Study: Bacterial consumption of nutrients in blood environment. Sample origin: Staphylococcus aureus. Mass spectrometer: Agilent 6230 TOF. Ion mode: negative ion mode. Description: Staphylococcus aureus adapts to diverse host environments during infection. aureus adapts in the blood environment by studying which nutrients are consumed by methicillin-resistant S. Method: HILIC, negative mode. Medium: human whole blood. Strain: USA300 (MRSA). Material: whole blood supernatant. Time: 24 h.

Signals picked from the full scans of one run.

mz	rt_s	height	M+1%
309.161	108	9.6e3	-
176.039	108	9.2e3	-
353.207	108	8.8e3	-
547.218	108	8.5e3	-
853.105	108	7.9e3	-
178.887	108	7.8e3	-
849.368	108	7.2e3	-
487.127	109	2.6e4	43
521.207	109	2.6e4	-
178.840	109	1.8e4	-
468.142	109	1.8e4	-
417.074	109	1.7e4	-
471.132	109	1.7e4	47
485.151	109	1.6e4	-
473.200	109	1.6e4	-
463.228	109	1.5e4	-
130.996	109	1.3e4	-
490.188	109	1.0e4	-
220.955	109	8.6e3	-
318.059	109	7.1e3	-
295.127	109	6.9e3	-
322.003	110	2.5e4	-
192.956	110	2.1e4	-
94.980	110	2.0e4	-
424.067	110	1.9e4	-
351.069	110	1.8e4	-
481.170	110	1.5e4	-
525.185	110	9.6e3	-
239.057	110	9.4e3	-
311.002	110	9.0e3	-
146.959	110	8.6e3	-
232.041	110	8.6e3	-
728.793	111	3.4e4	-
224.024	111	2.6e4	-
535.220	111	2.3e4	-
154.963	111	2.0e4	-
523.186	111	2.0e4	-
326.028	111	1.7e4	-
533.211	111	1.6e4	-
317.025	111	1.5e4	-
848.752	111	1.4e4	-
549.230	111	1.3e4	-
785.516	111	1.3e4	62
440.200	111	1.3e4	-
446.100	111	9.6e3	-
180.837	111	9.4e3	-
335.048	111	9.4e3	-
284.044	111	9.2e3	-
174.838	111	8.8e3	-
635.059	111	7.6e3	-
492.221	111	7.6e3	-
520.214	111	6.5e3	-
278.012	112	3.2e4	-
229.040	112	2.1e4	-
771.501	112	1.7e4	60
122.975	112	1.3e4	-
279.039	112	1.3e4	-
454.216	112	9.8e3	-
373.062	112	9.4e3	-
598.280	112	9.0e3	-
509.192	112	8.2e3	-
757.483	112	7.3e3	-
532.240	112	6.5e3	-
592.236	113	3.0e4	35
433.186	113	1.7e4	-
1057.899	113	1.7e4	-
252.907	113	1.4e4	-
744.767	113	1.1e4	-
172.840	113	1.0e4	-
290.003	113	9.5e3	-
1053.878	113	7.7e3	-
946.728	113	7.3e3	-
180.033	114	3.3e4	-
133.950	114	3.2e4	-
265.994	114	1.9e4	-
176.841	114	1.4e4	-
249.971	114	1.4e4	-
242.027	114	1.0e4	-
652.355	114	9.5e3	-
682.339	114	9.5e3	-
161.005	114	8.9e3	-
690.218	114	8.2e3	-
696.352	114	7.4e3	-
810.169	114	7.2e3	-
92.927	115	1.9e4	-
646.790	115	1.9e4	-
105.959	115	1.6e4	-
197.022	115	1.6e4	-
261.029	115	1.4e4	-
94.924	115	1.4e4	-
202.091	115	1.4e4	-
711.105	115	1.0e4	-
809.081	115	1.0e4	-
597.182	115	9.7e3	-
374.051	115	8.5e3	-
129.028	116	2.5e4	-
200.095	116	1.9e4	-
591.149	116	1.6e4	-
376.157	116	7.7e3	-
1026.998	116	6.8e3	-
